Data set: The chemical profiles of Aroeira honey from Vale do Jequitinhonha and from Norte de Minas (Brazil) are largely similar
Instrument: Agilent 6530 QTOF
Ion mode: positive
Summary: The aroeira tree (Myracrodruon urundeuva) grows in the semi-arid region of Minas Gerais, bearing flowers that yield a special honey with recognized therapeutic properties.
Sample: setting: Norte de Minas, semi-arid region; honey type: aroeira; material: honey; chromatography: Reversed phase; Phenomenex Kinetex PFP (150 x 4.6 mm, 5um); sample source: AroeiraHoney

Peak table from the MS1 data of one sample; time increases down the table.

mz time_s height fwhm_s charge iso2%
105.935 70 2.4e3 3 - -
135.927 70 2.3e3 2 - -
149.907 71 1.5e3 4 - -
185.897 71 1.4e3 4 - -
441.803 71 1.3e3 6 - -
135.044 71 1.1e3 4 - -
115.930 71 3.0e3 2 - -
419.316 71 2.0e3 44 - -
273.221 71 1.3e3 3 - -
203.053 72 3.8e3 53 - -
241.943 72 1.5e3 5 - -
195.913 72 1.3e3 3 - -
391.285 72 5.4e3 27 1 -
161.060 72 3.1e3 21 - -
232.132 72 1.5e3 4 - -
115.040 72 1.2e3 9 - -
121.029 73 3.0e3 15 - -
331.324 73 1.2e3 4 - -
123.116 73 1.1e3 12 - -
167.035 74 2.2e3 6 - -
133.064 74 1.5e3 7 - -
129.055 74 1.4e3 7 - -
558.434 74 1.1e3 11 - -
120.953 74 1.4e3 5 - -
105.070 74 1.2e3 15 - -
273.185 75 1.7e3 14 - -
111.044 76 1.7e3 23 - -
241.946 76 1.6e3 7 - -
109.101 76 1.5e3 8 - -
122.096 76 1.5e3 15 - -
232.135 77 1.6e3 5 - -
113.061 77 1.4e3 5 - -
118.916 77 1.8e3 8 - -
179.070 77 1.7e3 19 - -
127.073 77 1.2e3 8 - -
110.071 78 2.0e3 25 - -
126.966 78 1.2e3 13 - -
106.972 78 1.1e3 6 - -
105.034 78 1.2e3 21 - -
371.316 79 1.6e3 12 - -
109.943 79 1.1e3 8 - -
167.033 79 2.5e3 19 - -
250.086 79 2.1e3 21 - -
449.788 79 1.3e3 11 - -
140.955 82 1.7e3 14 - -
106.065 83 3.5e3 16 - -
302.145 83 2.3e3 19 - -
241.944 83 2.2e3 11 - -
115.038 85 1.3e3 5 - -
250.089 86 1.6e3 4 - -
107.069 86 1.2e3 6 - -
279.160 87 3.0e3 18 - -
140.958 87 1.5e3 9 - -
116.931 88 1.6e3 26 - -
109.102 88 1.3e3 16 - -
110.009 89 1.9e3 8 - -
134.942 89 1.4e3 10 - -
127.039 90 3.4e3 26 - -
241.944 90 1.8e3 19 - -
149.062 90 1.5e3 4 - -
381.145 91 2.6e3 54 - -
129.103 92 1.1e3 4 - -
250.083 93 1.2e3 3 - -
198.930 93 1.3e3 16 - -
353.302 93 1.2e3 35 - -
136.931 95 4.6e3 53 - -
234.149 95 1.2e3 15 - -
122.096 96 3.4e3 3 - -
109.943 96 2.6e3 3 - -
122.967 96 2.4e3 10 - -
125.927 96 1.1e3 4 - -
121.029 97 3.4e3 8 - -
118.919 98 3.9e3 49 - -
273.185 98 1.3e3 9 - -
127.039 99 2.5e3 13 - -
924.016 99 1.1e3 14 - -
151.028 100 1.2e3 11 - -
140.956 100 2.2e3 29 - -
297.242 100 1.2e3 9 - -
329.173 101 1.3e3 10 1 -
382.146 101 1.2e3 3 - -
232.134 103 1.9e3 26 - -
149.061 103 1.5e3 4 - -
118.086 104 2.5e3 53 - -
137.964 107 1.4e3 12 - -
142.907 108 1.2e3 20 - -
126.968 109 1.1e3 14 - -
138.964 110 3.0e3 54 - -
241.944 110 1.8e3 8 - -
112.955 110 1.2e3 4 - -
122.964 112 2.3e3 9 - -
122.097 112 3.0e3 4 - -
109.944 112 2.1e3 7 - -
297.240 112 1.6e3 9 - -
104.009 112 1.5e3 8 - -
125.927 112 1.3e3 4 - -
124.040 112 1.3e3 8 - -
141.001 112 1.1e3 10 - -
273.184 113 1.3e3 6 - -
924.014 113 1.2e3 10 - -
